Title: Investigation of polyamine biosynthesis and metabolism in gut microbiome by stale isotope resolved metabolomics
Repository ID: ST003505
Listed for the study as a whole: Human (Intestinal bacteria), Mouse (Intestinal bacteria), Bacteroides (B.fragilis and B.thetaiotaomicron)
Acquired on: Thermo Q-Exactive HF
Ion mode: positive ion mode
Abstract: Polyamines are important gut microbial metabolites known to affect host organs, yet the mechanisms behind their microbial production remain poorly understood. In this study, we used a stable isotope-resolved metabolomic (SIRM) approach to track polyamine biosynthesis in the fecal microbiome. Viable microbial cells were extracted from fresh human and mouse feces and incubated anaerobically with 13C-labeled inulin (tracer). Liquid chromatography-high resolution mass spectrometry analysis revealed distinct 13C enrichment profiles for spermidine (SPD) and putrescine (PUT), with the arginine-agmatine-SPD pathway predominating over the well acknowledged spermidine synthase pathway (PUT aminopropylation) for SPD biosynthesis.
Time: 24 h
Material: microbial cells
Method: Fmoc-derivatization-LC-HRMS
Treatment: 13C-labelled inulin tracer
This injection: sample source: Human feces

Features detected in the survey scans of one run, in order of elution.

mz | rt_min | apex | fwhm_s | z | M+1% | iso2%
88.1125 | 10.48 | 2.3e6 | 3 | - | - | -
89.0602 | 10.48 | 2.0e6 | 3 | - | - | -
131.1560 | 10.48 | 1.2e6 | 3 | - | - | -
80.0500 | 10.48 | 1.6e6 | 12 | - | - | -
79.0548 | 10.48 | 1.1e6 | 8 | - | - | -
88.1125 | 10.50 | 2.3e6 | 2 | - | - | -
81.0704 | 10.50 | 1.4e6 | 3 | - | - | -
79.0548 | 10.50 | 1.0e6 | 10 | - | - | -
114.0915 | 10.51 | 2.7e6 | 12 | - | - | -
136.0214 | 10.51 | 1.4e6 | 20 | - | - | -
102.1280 | 10.52 | 2.6e6 | 7 | - | - | -
258.2424 | 10.52 | 5.6e5 | 14 | - | - | -
359.2939 | 10.53 | 1.3e6 | 7 | - | - | -
192.0886 | 10.53 | 9.6e5 | 6 | 1 | 10 | -
99.5125 | 10.55 | 8.2e5 | 28 | - | - | -
88.1126 | 10.56 | 2.3e6 | 5 | - | - | -
131.1561 | 10.56 | 1.3e6 | 7 | - | - | -
102.1280 | 10.58 | 2.5e6 | 2 | - | - | -
114.0915 | 10.59 | 2.3e6 | 3 | - | - | -
89.0602 | 10.59 | 1.9e6 | 4 | - | - | -
81.0704 | 10.59 | 1.4e6 | 4 | - | - | -
220.1117 | 10.59 | 1.2e6 | 6 | - | - | -
91.0394 | 10.59 | 1.1e6 | 13 | - | - | -
102.1280 | 10.61 | 2.3e6 | 1 | - | - | -
80.0501 | 10.61 | 1.5e6 | 5 | - | - | -
130.1996 | 10.61 | 8.5e5 | 3 | - | - | -
115.0391 | 10.61 | 7.3e5 | 61 | - | - | -
131.1561 | 10.62 | 1.4e6 | 3 | - | - | -
102.1280 | 10.63 | 2.3e6 | 1 | - | - | -
130.1987 | 10.63 | 9.9e5 | 7 | 1 | 10 | -
88.1126 | 10.64 | 2.3e6 | 3 | - | - | -
89.0602 | 10.65 | 1.9e6 | 7 | - | - | -
81.0704 | 10.65 | 1.4e6 | 6 | - | - | -
130.1187 | 10.65 | 9.4e5 | 3 | - | - | -
608.2746 | 10.66 | 8.9e5 | 5 | - | - | -
80.0500 | 10.67 | 1.5e6 | 1 | - | - | -
613.2299 | 10.67 | 9.6e5 | 6 | 1 | 41 | 14
102.1280 | 10.69 | 2.5e6 | 3 | - | - | -
130.1990 | 10.69 | 1.1e6 | 3 | 1 | 7 | -
130.1971 | 10.70 | 6.9e5 | 2 | 1 | 11 | -
